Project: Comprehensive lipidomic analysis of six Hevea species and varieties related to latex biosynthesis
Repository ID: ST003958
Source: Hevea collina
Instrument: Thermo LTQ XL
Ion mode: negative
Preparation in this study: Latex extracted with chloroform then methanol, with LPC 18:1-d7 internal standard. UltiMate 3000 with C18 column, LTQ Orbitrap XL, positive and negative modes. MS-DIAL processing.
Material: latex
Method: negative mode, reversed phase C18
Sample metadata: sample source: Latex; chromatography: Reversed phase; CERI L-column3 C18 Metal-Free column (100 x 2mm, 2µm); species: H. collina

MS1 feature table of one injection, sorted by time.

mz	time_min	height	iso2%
250.1	0.29	1.9e3	-
249.1	0.39	1.6e4	-
250.2	0.42	2.5e3	-
1262.7	0.45	2.5e3	-
1306.7	0.51	1.9e3	-
543.1	0.55	6.7e3	-
210.9	0.62	3.8e3	-
1146.0	0.69	2.3e3	-
214.9	0.69	1.6e3	-
543.1	0.78	7.3e3	-
544.1	0.82	2.6e3	-
425.1	0.82	2.5e3	-
249.1	0.91	1.4e4	-
387.1	0.92	2.1e3	-
880.4	1.01	2.5e3	-
1190.6	1.01	2.2e3	-
233.2	1.04	6.4e3	-
1106.1	1.04	2.5e3	-
250.1	1.05	2.4e3	-
411.1	1.12	1.2e4	-
341.1	1.15	1.7e5	-
387.1	1.15	1.5e4	-
501.1	1.15	1.2e4	-
461.1	1.15	3.9e3	-
377.1	1.22	8.2e4	-
379.1	1.22	2.9e4	-
404.1	1.22	7.6e3	-
249.1	1.37	1.4e4	-
543.1	1.55	7.5e3	-
502.1	1.55	2.9e3	-
211.0	1.55	2.2e3	-
425.1	1.64	3.3e3	-
1129.3	1.65	7.5e3	-
216.9	1.65	1.2e3	-
210.9	1.71	2.7e3	-
249.1	1.75	1.5e4	-
544.1	1.97	2.6e3	-
233.2	2.03	7.2e3	-
211.0	2.09	3.0e3	-
1190.6	2.21	2.4e3	-
387.0	2.30	1.8e3	-
249.1	2.31	1.6e4	-
501.1	2.37	9.8e3	-
425.1	2.37	6.7e3	-
1122.3	2.37	3.2e3	-
233.2	2.44	6.2e3	-
543.1	2.52	7.8e3	-
1106.1	2.66	3.7e3	-
1146.0	2.66	2.8e3	-
641.1	2.70	1.0e4	-
233.2	2.70	7.6e3	-
529.2	2.83	3.8e3	-
219.8	2.83	2.4e3	-
250.2	2.86	3.3e3	-
210.9	2.90	2.4e3	-
237.2	2.97	1.3e3	-
1262.7	3.08	2.9e3	-
425.1	3.10	2.3e3	-
233.2	3.13	6.6e3	-
1129.3	3.16	7.2e3	-
1163.1	3.16	2.1e3	-
250.2	3.21	3.3e3	-
210.9	3.21	2.7e3	-
543.1	3.29	7.2e3	-
233.2	3.31	6.0e3	-
1146.0	3.35	1.9e3	-
1122.3	3.36	3.1e3	-
641.1	3.41	1.1e4	-
211.0	3.47	2.5e3	-
1262.7	3.47	2.4e3	-
502.1	3.58	2.9e3	-
1122.3	3.58	2.9e3	-
1129.3	3.62	7.8e3	-
249.1	3.65	1.5e4	-
880.4	3.67	1.7e3	-
642.1	3.69	4.8e3	-
425.1	3.75	3.3e3	-
1122.3	3.86	2.7e3	-
210.9	3.89	2.9e3	-
543.1	4.00	8.1e3	-
233.2	4.00	7.1e3	-
211.0	4.00	3.2e3	-
250.1	4.00	2.6e3	-
425.1	4.04	2.9e3	-
1146.0	4.06	2.8e3	-
502.1	4.07	2.9e3	-
1262.7	4.16	2.2e3	-
1122.3	4.17	3.0e3	-
249.1	4.25	1.3e4	-
502.1	4.36	2.8e3	-
249.1	4.37	1.4e4	-
233.2	4.40	7.6e3	-
1146.0	4.46	2.4e3	-
250.2	4.58	2.5e3	-
544.1	4.69	2.5e3	-
1262.6	4.78	1.8e3	-
210.9	4.81	3.2e3	-
425.1	4.87	2.4e3	-
233.2	4.91	8.0e3	-
1146.0	4.94	2.4e3	-
502.1	4.98	3.0e3	-
250.2	4.99	3.1e3	-
641.1	5.05	1.1e4	-
249.1	5.10	1.4e4	-
643.1	5.30	2.4e3	-
1146.0	5.30	2.2e3	-
210.9	5.35	3.0e3	-
250.1	5.51	2.2e3	-
425.1	5.54	2.7e3	-
234.1	5.61	2.0e3	-
249.1	5.62	1.5e4	-
543.1	5.64	7.3e3	-
543.0	5.70	7.9e3	-
210.9	5.71	2.6e3	-
249.1	5.80	1.3e4	-
1146.0	5.84	2.5e3	-
502.1	5.85	3.3e3	-
1146.0	5.95	2.4e3	-
250.1	5.97	2.6e3	-
880.4	6.00	2.0e3	-
233.2	6.19	7.7e3	-
250.1	6.24	2.8e3	-
1146.0	6.26	2.5e3	-
311.2	6.29	2.4e3	-
501.1	6.32	1.1e4	-
1262.7	6.35	2.8e3	-
1190.6	6.36	2.3e3	-
642.1	6.47	4.4e3	-
517.1	6.53	2.2e3	-
210.9	6.56	3.0e3	-
1122.3	6.59	3.1e3	-
544.1	6.62	2.5e3	-
1106.1	6.73	2.7e3	-
641.1	6.74	1.3e4	-
250.2	6.80	2.5e3	-
1262.7	6.92	2.4e3	-
501.1	6.96	1.5e4	-
210.9	6.96	2.8e3	-
517.1	6.97	2.8e3	-
880.4	7.01	2.0e3	-
1190.6	7.06	1.9e3	-
250.1	7.13	2.4e3	-
593.2	7.18	4.6e3	-
425.1	7.23	4.5e3	-
880.4	7.23	2.0e3	-
637.1	7.34	2.5e3	-
643.1	7.50	2.3e3	-
1129.3	7.56	8.4e3	-
1146.0	7.56	2.7e3	-
227.1	7.63	1.3e3	-
581.1	7.64	2.2e3	-
517.1	7.69	4.1e3	-
1106.1	7.77	3.0e3	-
250.2	7.77	2.0e3	-
325.2	7.78	2.3e3	-
593.2	7.81	8.7e3	-
501.1	7.99	1.7e4	-
1190.6	7.99	2.0e3	-
485.3	8.03	3.1e3	-
1262.7	8.03	2.5e3	-
259.5	8.07	1.4e3	-
543.1	8.11	8.7e3	-
642.1	8.11	4.0e3	-
517.1	8.19	3.6e3	-
211.0	8.20	2.3e3	-
502.1	8.23	7.0e3	-
594.2	8.37	4.5e3	-
485.3	8.46	5.2e3	-
250.2	8.46	3.5e3	-
425.1	8.49	4.5e3	-
1190.6	8.61	2.3e3	-
593.2	8.64	1.3e4	-
250.1	8.64	3.1e3	-
757.2	8.71	2.3e3	-
573.4	8.76	2.9e4	-
503.1	8.76	5.9e3	-
210.9	8.76	2.9e3	-
485.3	8.99	6.2e3	-
235.0	9.01	1.3e3	-
1146.0	9.07	2.4e3	-
594.2	9.12	6.0e3	-
573.4	9.19	2.1e5	6
641.4	9.19	2.3e4	-
590.4	9.19	1.4e4	-
625.4	9.19	1.2e4	-
572.4	9.19	1.1e4	-
563.4	9.19	1.1e4	-
637.1	9.19	7.7e3	-
514.4	9.19	6.5e3	-
631.3	9.19	4.3e3	-
1262.7	9.19	2.5e3	-
249.1	9.35	1.5e4	-
425.1	9.40	3.3e3	-
486.3	9.50	3.6e3	-
637.1	9.54	1.1e4	-
501.1	9.71	1.5e4	-
757.2	9.76	2.5e3	-
425.1	9.79	4.5e3	-
485.3	9.86	1.2e4	-
249.1	10.05	1.4e4	-
